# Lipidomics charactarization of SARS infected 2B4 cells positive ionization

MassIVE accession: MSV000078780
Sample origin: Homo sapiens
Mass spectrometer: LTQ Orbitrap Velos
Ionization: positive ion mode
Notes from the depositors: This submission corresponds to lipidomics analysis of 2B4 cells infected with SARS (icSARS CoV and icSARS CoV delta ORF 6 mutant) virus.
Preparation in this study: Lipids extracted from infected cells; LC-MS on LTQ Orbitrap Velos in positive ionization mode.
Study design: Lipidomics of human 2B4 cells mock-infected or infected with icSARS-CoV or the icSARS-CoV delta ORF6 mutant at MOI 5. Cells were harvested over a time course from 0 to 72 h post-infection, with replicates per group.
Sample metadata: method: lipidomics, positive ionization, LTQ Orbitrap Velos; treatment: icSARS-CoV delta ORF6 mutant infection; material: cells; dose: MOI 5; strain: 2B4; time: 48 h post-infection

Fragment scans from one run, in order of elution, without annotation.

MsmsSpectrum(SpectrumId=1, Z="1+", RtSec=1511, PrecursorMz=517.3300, MZ=[347.1394,348.1409,349.1437,403.1990,404.2029,405.2063,460.2655,461.2697,517.3322], int=[3.81,16.85,15.87,7.45,58.54,100.00,8.80,40.65,4.65])

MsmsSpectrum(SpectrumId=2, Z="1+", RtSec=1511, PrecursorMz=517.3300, MZ=[404.2328,405.2260,459.3671,460.3118,461.2550,461.9820], int=[5.91,6.32,10.89,81.64,100.00,4.18])

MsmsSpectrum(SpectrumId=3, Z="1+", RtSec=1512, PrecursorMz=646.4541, MZ=[132.1432,184.0714,341.3249,343.3400,361.3281,364.2224,367.4151,383.3195,384.2206,399.2821,402.3611,419.3443,420.3413,437.3750,441.3135,465.4301,476.4062,503.3035,505.3861,513.4283,534.3778,549.6494,559.2465,573.2812,575.5280,587.1741,588.7404,590.3626,591.2950,600.3253,610.8212,611.5222,627.7900,628.5579,629.3925,637.6772], int=[69.58,23.49,9.43,11.67,6.63,6.25,6.95,7.29,16.08,6.01,10.91,7.23,17.86,40.09,10.85,7.28,6.67,25.71,12.43,7.68,8.04,8.20,7.50,8.52,22.29,9.56,6.57,23.43,26.51,7.60,9.64,23.46,17.54,100.00,51.17,30.76])

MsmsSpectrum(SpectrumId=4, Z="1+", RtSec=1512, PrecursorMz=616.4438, MZ=[269.2036,270.2037,274.1220,277.2583,298.3292,327.2331,328.3483,329.2745,330.3951,341.3229,343.2748,352.2521,362.9349,395.3956,407.4236,441.7514,453.3922,476.8685,515.4148,517.2312,540.4637,545.5868,547.2699,559.7521,560.6534,572.5330,573.4996,578.5181,580.3964,581.4360,598.3979,599.4467,600.1179,607.5790,608.5197,611.5634], int=[4.10,4.32,3.94,6.47,7.40,26.05,59.62,66.36,20.73,14.42,9.76,4.23,5.10,4.97,4.30,4.53,4.13,3.72,7.39,4.00,3.78,4.69,6.76,5.96,7.50,9.40,4.97,6.58,10.78,8.86,61.72,33.86,5.47,100.00,7.92,3.79])

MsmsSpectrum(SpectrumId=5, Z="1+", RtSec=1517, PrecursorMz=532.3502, MZ=[391.2356,420.2010,474.3450,475.2733,476.2904,477.1422,486.4211,497.3291,513.4901,514.4804,515.3687], int=[5.14,5.25,11.10,21.97,100.00,3.47,4.35,3.85,5.55,26.73,21.13])

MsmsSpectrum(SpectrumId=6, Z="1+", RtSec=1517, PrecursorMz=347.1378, MZ=[197.0347,215.0451,291.0757,347.1380], int=[20.58,4.65,100.00,40.55])

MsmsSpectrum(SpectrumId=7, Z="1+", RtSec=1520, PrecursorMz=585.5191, MZ=[130.9909,141.0626,143.0335,155.1093,157.0611,159.0598,161.0944,169.0887,171.0543,173.0598,175.0970,185.0889,187.1269,189.0878,199.1114,201.0993,203.1295,213.0944,225.2143,227.1772,241.1349,263.2447,269.1959,271.1885,281.2185,287.2172,297.1698,298.1992,299.2578,343.2663,345.2608,353.2715,395.3605,421.3677,529.3136,567.3698], int=[5.44,3.92,3.51,3.96,6.68,4.33,3.70,3.61,9.47,4.35,4.30,7.42,5.70,5.21,5.35,5.94,26.88,4.93,11.87,4.55,5.61,5.05,100.00,14.60,25.76,18.84,8.12,11.93,20.80,6.63,3.86,11.44,3.69,5.19,8.81,9.64])

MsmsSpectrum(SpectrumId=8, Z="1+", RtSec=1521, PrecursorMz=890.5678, MZ=[184.0724,283.0341,286.9981,505.3043,506.3618,548.6132,555.3087,566.4403,581.1259,599.5237,608.3947,609.5220,611.3939,615.7394,628.6817,629.5331,630.5968,631.6766,649.5353,671.4548,694.7697,705.4828,710.1274,743.2037,799.6221,817.5005,834.3823,844.5124,846.8706,847.7203,854.5145,855.6667,861.7034,872.5809,873.6111,882.1091], int=[4.50,11.82,7.08,10.21,10.25,22.64,3.88,7.40,4.90,7.82,3.49,11.88,9.42,3.71,3.65,5.08,25.63,18.82,5.87,5.62,3.91,15.76,8.20,5.03,5.98,4.67,14.38,4.82,5.11,3.81,6.45,14.33,10.96,100.00,13.59,4.15])

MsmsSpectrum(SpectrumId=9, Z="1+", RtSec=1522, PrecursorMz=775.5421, MZ=[140.1448,184.0716,185.0758,195.1361,281.1710,339.2862], int=[3.09,100.00,13.82,16.70,8.86,15.58])

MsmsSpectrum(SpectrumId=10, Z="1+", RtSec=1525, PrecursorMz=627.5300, MZ=[131.0595,145.0077,159.0268,161.0408,163.0663,173.0848,175.0406,177.0790,187.0707,189.0622,201.0891,203.0960,215.0778,247.1500,265.1977,269.1360,271.1651,289.1849,313.2444,321.1923,327.2014,339.2397,340.2352,341.2511,342.2422,343.2696,345.2250,371.2310,535.4650,553.4885,571.5131,609.6112,610.3413,627.5338], int=[3.42,3.91,3.99,4.28,4.81,4.51,4.57,3.40,4.61,4.25,4.75,7.37,3.15,4.71,17.14,7.50,10.44,9.31,3.75,5.57,4.26,57.96,14.98,100.00,30.27,13.60,37.72,6.41,3.45,6.79,5.41,5.12,4.71,56.74])

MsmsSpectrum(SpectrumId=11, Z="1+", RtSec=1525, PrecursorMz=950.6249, MZ=[709.3566,747.4172,765.3982,803.4911,821.4384,859.5674,877.4575,915.7016], int=[14.67,10.93,59.72,22.58,100.00,8.29,12.47,9.37])

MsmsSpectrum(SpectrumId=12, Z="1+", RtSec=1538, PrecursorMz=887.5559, MZ=[114.0211,131.0839,153.9535,159.1307,159.1382,184.0719,207.1952,218.7912,267.7161,273.1138,283.0165,291.7538,297.0165,297.2557,313.2705,315.2647,359.7596,371.2909,579.7539,608.6401,627.5303,662.5082,684.6746,722.0015,805.5657], int=[4.56,7.47,4.49,4.55,5.04,100.00,4.08,4.30,4.65,4.90,11.81,4.59,4.12,6.17,25.90,14.06,4.54,22.73,4.43,4.58,12.71,4.62,5.58,4.76,4.91])

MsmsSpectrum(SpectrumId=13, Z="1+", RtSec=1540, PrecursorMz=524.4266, MZ=[195.0703,270.2495,271.2421,281.1488,342.2274,506.4343,507.4596,524.4314], int=[2.04,12.90,1.30,2.26,2.84,39.97,11.43,100.00])

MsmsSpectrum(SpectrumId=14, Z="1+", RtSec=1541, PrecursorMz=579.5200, MZ=[121.0775,122.1174,123.0776,124.0883,135.0315,136.0873,137.0686,138.1382,149.0868,150.0513,151.1190,152.1764,163.0965,165.0986,166.1214,179.1544,221.1426,222.2260,239.1740,240.1776,241.1776,247.1861,248.1836,249.2106,265.2017,266.2038,267.2155,298.3122,321.2123,322.2533,323.2637,504.5367,505.4819,523.3724,561.4155], int=[3.69,3.13,6.11,3.21,8.74,4.91,6.94,5.05,6.75,5.10,7.25,5.19,3.78,5.73,5.46,3.02,3.30,6.37,46.45,51.52,15.62,14.16,22.53,7.06,67.24,100.00,37.52,3.16,14.14,25.53,15.35,10.42,24.45,14.78,12.75])

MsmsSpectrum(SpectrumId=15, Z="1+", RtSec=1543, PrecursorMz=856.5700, MZ=[184.0010,259.1331,268.3112,280.9691,282.9837,286.2717,480.3453,487.3610,496.4439,575.6661,577.5772,578.5547,579.5991,597.4540,599.5725,639.5020,657.5139,661.6921,671.6653,715.5559,783.1401,796.5540,820.4986,821.6397,822.6049,828.6700,837.9022,838.6100,839.6645,848.2842,856.5776], int=[27.29,4.44,3.03,4.17,10.19,8.04,3.38,3.78,7.65,5.82,22.19,3.00,3.19,7.08,7.32,3.23,6.76,3.60,11.85,5.66,3.69,6.86,21.88,10.82,3.76,3.21,8.95,100.00,31.96,3.57,19.41])

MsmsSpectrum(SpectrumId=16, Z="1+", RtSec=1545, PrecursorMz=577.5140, MZ=[121.0715,123.0302,135.0511,137.0587,149.0675,151.0708,163.0900,165.1033,221.2566,237.1473,239.1994,247.1817,265.2065,303.2107,321.2392,503.4803,521.4857,577.5222], int=[1.30,1.64,2.75,1.54,2.21,2.20,1.16,1.54,1.66,1.34,16.48,6.67,29.39,0.92,7.14,4.75,1.27,100.00])

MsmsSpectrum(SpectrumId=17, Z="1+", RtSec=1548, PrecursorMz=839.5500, MZ=[184.0090,573.3131,574.3491,577.6256,578.5609,579.5414,626.4717,653.5981,654.5701,698.5643,706.4636,724.4632,766.3769,803.6610,804.6577,820.6457,821.6211,822.5323,839.5479], int=[9.69,10.76,22.95,3.97,8.77,12.65,12.31,11.44,100.00,3.70,5.53,3.70,3.27,4.64,4.15,10.45,42.50,69.68,9.86])

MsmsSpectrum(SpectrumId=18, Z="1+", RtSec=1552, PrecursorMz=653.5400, MZ=[143.0038,145.0149,155.0010,157.0276,159.0473,161.0358,169.0307,171.0283,173.0520,181.0268,183.0371,184.0371,185.0490,187.0610,197.0458,199.0604,201.0839,211.0680,213.0770,215.0943,223.0861,265.1652,267.1954,268.1669,294.1589,339.3043,341.2765,342.2596,343.2451,367.1953,368.2169,369.2140,371.2525,597.3877,635.4802,653.5494], int=[8.74,12.25,7.68,11.49,13.56,8.09,12.37,12.03,10.76,8.06,11.25,8.16,13.56,9.26,9.84,12.85,12.55,11.30,12.01,7.98,8.42,11.83,12.14,10.49,9.39,12.46,88.01,100.00,18.12,15.56,20.47,9.75,15.38,8.32,10.62,72.03])

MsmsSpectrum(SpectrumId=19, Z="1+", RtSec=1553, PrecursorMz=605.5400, MZ=[135.0607,136.0789,137.0397,149.0783,150.0775,151.0923,163.1126,165.1196,177.1025,247.2226,248.2230,249.1996,265.2321,266.2339,267.2271,304.2587,321.2573,322.2705,323.2525,530.5308,531.5458,548.5452,549.4978,587.4715], int=[10.59,3.21,3.57,6.06,3.31,5.98,5.03,4.85,3.00,19.30,18.06,5.18,100.00,95.79,29.34,3.14,24.08,29.99,8.91,22.31,18.30,5.38,6.60,6.14])

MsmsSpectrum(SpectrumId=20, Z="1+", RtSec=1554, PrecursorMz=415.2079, MZ=[119.0442,126.9560,132.9937,277.0496,279.0699,295.0604,397.2844], int=[100.00,7.19,5.62,8.16,4.30,29.05,11.87])

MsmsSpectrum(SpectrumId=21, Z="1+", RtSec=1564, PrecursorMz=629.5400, MZ=[203.1444,269.2013,270.2043,341.3000,342.2888,343.2797], int=[3.41,5.31,6.14,66.99,100.00,42.90])

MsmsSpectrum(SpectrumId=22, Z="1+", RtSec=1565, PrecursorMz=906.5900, MZ=[184.1535,219.0525,291.1878,309.3035,324.2314,375.2497,387.3484,413.4069,417.3503,448.2265,526.1970,550.2659,554.4686,607.5348,624.6946,625.6312,632.5054,646.5787,656.3590,668.5252,678.6448,681.6237,760.6368,766.7705,777.7424,782.4783,835.9315,842.8580,846.8202,852.4778,862.7160,871.6077,876.5917,887.7222,888.6944,889.7783], int=[38.09,13.40,18.27,15.82,17.18,15.28,16.21,13.09,36.67,18.44,15.42,16.27,16.08,32.08,17.21,16.82,17.37,25.81,15.30,17.60,12.82,20.35,24.43,21.63,17.43,29.10,33.76,18.27,21.41,21.42,20.83,54.25,23.77,32.13,100.00,55.52])

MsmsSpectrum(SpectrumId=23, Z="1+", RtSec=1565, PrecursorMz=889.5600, MZ=[341.2472,342.2901,343.3070,627.5777,628.5881,629.5511,630.1756,871.6194], int=[3.24,4.40,3.57,21.19,33.20,100.00,5.65,10.46])

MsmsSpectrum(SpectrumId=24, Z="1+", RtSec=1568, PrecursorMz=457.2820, MZ=[246.0728,270.2630,271.1130,272.0943,298.2747,327.2942,328.1698,345.1108,352.1490,357.2642,383.0329,384.1541,397.3942,401.2096,421.2856,438.4050,439.3110,440.2204,457.2797], int=[12.63,0.94,2.32,3.06,1.07,2.13,3.37,1.72,3.98,0.91,1.15,2.47,1.17,28.37,2.01,0.88,4.10,4.64,100.00])

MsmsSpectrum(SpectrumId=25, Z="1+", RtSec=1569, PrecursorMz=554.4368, MZ=[270.2541,288.2579,295.2482,311.1483,314.2507,344.2576,345.2690,372.2321,428.3524,536.4509,537.4318,554.4332], int=[20.87,17.16,1.31,1.02,0.97,32.10,20.35,2.10,1.75,24.23,2.11,100.00])

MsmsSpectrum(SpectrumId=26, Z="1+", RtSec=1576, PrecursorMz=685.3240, MZ=[430.1166,550.4655,551.4321,622.3150,650.5678,655.4804,666.8808,667.7032,668.4480], int=[3.57,3.31,7.05,5.59,5.06,3.55,3.32,22.96,100.00])

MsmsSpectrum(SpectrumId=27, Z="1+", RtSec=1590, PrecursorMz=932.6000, MZ=[287.0175,288.0147,449.4792,534.3692,581.6100,609.2657,620.4279,627.4783,628.6792,638.5310,648.5558,668.5989,672.7736,674.4578,678.9265,691.4016,729.7373,744.5615,747.3693,781.0803,790.6706,845.6246,857.7328,859.6097,860.7314,870.9738,872.4980,876.6138,877.4827,886.6168,894.0901,896.6340,897.4519,903.7032,914.7235,915.6383], int=[71.68,25.54,5.95,4.59,4.61,4.78,5.32,27.49,5.16,5.76,6.13,8.78,15.10,6.75,5.41,9.73,5.69,5.51,4.57,4.60,5.37,4.90,5.55,5.00,6.48,5.30,4.41,15.78,6.21,8.59,5.02,12.96,9.03,15.58,100.00,13.00])

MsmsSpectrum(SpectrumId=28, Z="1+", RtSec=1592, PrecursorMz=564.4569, MZ=[270.2273,321.1688,546.4589,547.4170], int=[100.00,21.25,51.09,4.34])

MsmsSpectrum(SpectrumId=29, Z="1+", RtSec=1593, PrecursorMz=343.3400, MZ=[314.3393,315.3427,324.3235,325.3267,343.3371], int=[82.99,71.39,33.94,33.97,100.00])

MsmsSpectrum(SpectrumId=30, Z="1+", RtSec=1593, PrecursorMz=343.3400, MZ=[314.3649,315.3276,324.3377,325.3093], int=[100.00,45.35,58.89,28.93])

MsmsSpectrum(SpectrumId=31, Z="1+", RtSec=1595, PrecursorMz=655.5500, MZ=[142.9928,145.0177,157.0290,159.0363,161.0545,169.0186,171.0520,173.0500,183.0721,185.0506,186.0620,187.0637,199.0650,200.0695,201.0869,202.0886,213.0798,214.1091,267.1896,268.1810,296.1935,313.2063,314.1865,341.2578,342.2483,343.2474,368.2693,369.2450,370.2467,371.2820,521.3615,580.5377,581.4931,599.3248,637.5797,638.3378], int=[22.07,24.71,25.11,30.17,17.79,16.89,35.66,24.93,16.41,32.94,20.84,19.47,33.14,17.99,34.37,21.04,34.34,24.50,37.54,26.90,19.66,19.97,21.00,77.66,86.63,21.90,17.59,71.37,100.00,34.69,22.13,20.90,17.41,54.29,45.71,38.63])

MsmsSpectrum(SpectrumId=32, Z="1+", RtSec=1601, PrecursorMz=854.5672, MZ=[183.9907,259.1047,463.1898,526.3871,544.3652,570.3411,577.5200,579.4728,603.4799,610.3683,627.5817,628.5834,649.6439,655.5699,669.5479,713.5913,714.4670,751.1833,756.6417,767.5589,794.5602,795.6112,796.4955,808.5815,811.6930,818.6671,819.6111,820.6571,822.5734,835.7413,836.6597,837.5359], int=[29.54,20.48,3.88,6.40,63.48,3.36,3.73,6.95,3.20,3.17,4.57,8.72,3.17,41.41,16.26,7.10,3.04,3.71,4.55,3.03,20.13,3.67,5.81,3.99,3.37,18.18,12.65,5.23,3.26,13.23,100.00,77.44])

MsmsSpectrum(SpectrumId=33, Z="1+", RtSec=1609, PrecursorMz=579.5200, MZ=[123.0935,135.0557,136.0687,137.0254,149.1090,151.0580,165.1022,201.0291,237.2249,238.1749,239.1768,240.1858,241.1961,247.1970,248.2019,249.2822,265.2128,266.2219,267.2045,270.2419,321.2678,322.2261,323.2583,337.2010,342.2946,473.3720,487.3417,504.5651,505.4940,523.2234,543.4897,544.5846,549.3418,561.4243,562.4776,570.8376], int=[5.76,7.52,5.35,6.49,5.79,7.73,6.61,5.09,10.55,11.00,35.12,37.47,11.61,11.98,12.09,7.42,47.38,60.46,30.39,100.00,14.40,22.76,13.82,9.41,6.18,7.33,50.83,10.76,22.31,33.98,7.87,11.83,5.71,48.40,51.39,9.78])

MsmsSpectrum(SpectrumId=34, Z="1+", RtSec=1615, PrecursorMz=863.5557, MZ=[510.4198,511.3715,539.2155,579.5099,603.4645,652.6443,677.6000,678.5642,765.6078,776.5457,802.9280,819.6636,827.6776,834.6769,845.6086,846.4128], int=[13.35,19.43,4.16,3.15,30.10,22.88,5.79,100.00,3.14,3.44,3.06,7.06,6.39,6.55,53.86,10.25])

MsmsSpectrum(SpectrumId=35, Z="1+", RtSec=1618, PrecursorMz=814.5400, MZ=[603.5535,627.5870,628.6119,629.5446,630.1769,796.5597], int=[3.87,10.71,16.98,100.00,4.58,3.72])

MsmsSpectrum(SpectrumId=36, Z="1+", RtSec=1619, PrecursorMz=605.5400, MZ=[135.0470,137.0648,149.0662,151.0615,163.0581,165.1608,177.0978,245.1990,246.1554,247.1928,248.2029,249.2021,263.1873,264.1978,265.2129,266.2307,267.2091,268.2155,313.2180,314.2367,319.2210,320.2370,321.2425,322.2448,323.2458,340.3428,341.2832,342.2689,343.2828,363.3410,530.5465,531.5344,548.4732,549.4163,587.3715,588.4937], int=[9.74,5.03,9.70,6.47,5.95,4.65,3.45,4.98,4.60,20.33,7.65,7.31,10.36,9.82,100.00,35.20,38.48,5.67,3.68,4.50,10.20,12.29,23.80,8.80,5.91,3.81,29.81,39.89,21.30,6.52,11.28,21.53,3.99,11.78,21.83,5.36])

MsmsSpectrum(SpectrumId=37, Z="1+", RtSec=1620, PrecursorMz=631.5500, MZ=[145.0428,147.0527,159.0444,161.0863,163.0996,164.1003,173.0874,175.1105,176.0924,177.0992,187.1049,189.1013,190.1116,201.1279,203.1438,215.1373,216.1438,267.2429,268.2333,271.2115,272.2086,289.2285,290.2212,327.2509,328.2443,341.2981,342.3097,343.3095,345.2589,346.2706,347.2715,538.5349,556.5589,557.5565,574.5605,631.5547], int=[6.77,4.37,5.54,6.29,11.91,5.43,5.18,7.42,4.23,4.37,5.62,7.72,4.75,5.98,6.07,6.26,4.22,13.33,12.46,10.88,11.24,16.18,17.89,5.14,8.20,10.68,12.61,6.39,48.74,70.76,14.99,4.63,15.32,6.69,7.89,100.00])

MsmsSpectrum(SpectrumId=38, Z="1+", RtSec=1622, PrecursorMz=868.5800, MZ=[183.9882,361.2039,497.2651,508.3928,544.3557,564.3171,584.1453,627.6409,628.6644,683.6089,725.4559,727.4988,753.5857,770.5300,781.4500,808.4180,809.6186,832.6470,850.6087,851.5674], int=[9.30,3.32,4.25,3.89,3.27,6.57,4.83,8.95,7.82,19.89,3.64,4.00,4.14,6.78,3.71,4.35,13.04,10.91,100.00,10.86])

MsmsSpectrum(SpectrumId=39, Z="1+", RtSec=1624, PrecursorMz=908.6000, MZ=[281.1031,283.0563,340.9427,517.3807,542.3602,563.3697,591.6202,599.4870,607.6420,626.5065,628.7177,635.3058,646.9745,647.7930,648.4902,649.6039,650.5477,651.4080,666.6769,683.3001,712.5969,748.4462,761.5472,767.6518,774.8967,804.7579,817.7225,821.7835,836.6683,852.5962,872.5678,873.5899,876.8809,879.6411,890.6180,891.6682], int=[10.13,28.64,5.50,6.32,6.02,6.20,5.87,6.12,6.12,19.86,19.59,8.48,5.85,11.57,100.00,9.59,51.17,9.42,5.62,5.97,22.08,6.78,8.43,10.89,8.90,5.58,6.96,6.68,10.35,6.49,8.82,12.87,7.91,60.89,70.75,10.60])

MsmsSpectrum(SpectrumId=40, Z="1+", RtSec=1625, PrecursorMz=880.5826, MZ=[184.0034,283.0412,286.9657,339.2733,522.4614,552.3627,570.4052,598.3727,605.5603,607.4659,612.0255,621.6107,625.5308,627.6839,653.5191,654.7211,681.6128,695.6683,720.8028,740.6613,765.5062,768.0385,782.6528,793.6557,794.4224,821.6121,823.8256,824.7018,834.5024,836.6288,844.7619,845.6005,846.6548,862.5681,863.4661,868.9498], int=[22.84,5.66,4.01,4.19,3.81,5.00,53.12,4.47,11.69,4.00,6.49,28.08,11.53,3.97,3.87,8.64,7.89,12.16,4.00,4.33,4.29,4.18,7.80,12.37,6.51,6.49,4.88,3.93,4.97,5.55,11.96,8.14,5.43,100.00,28.05,3.85])
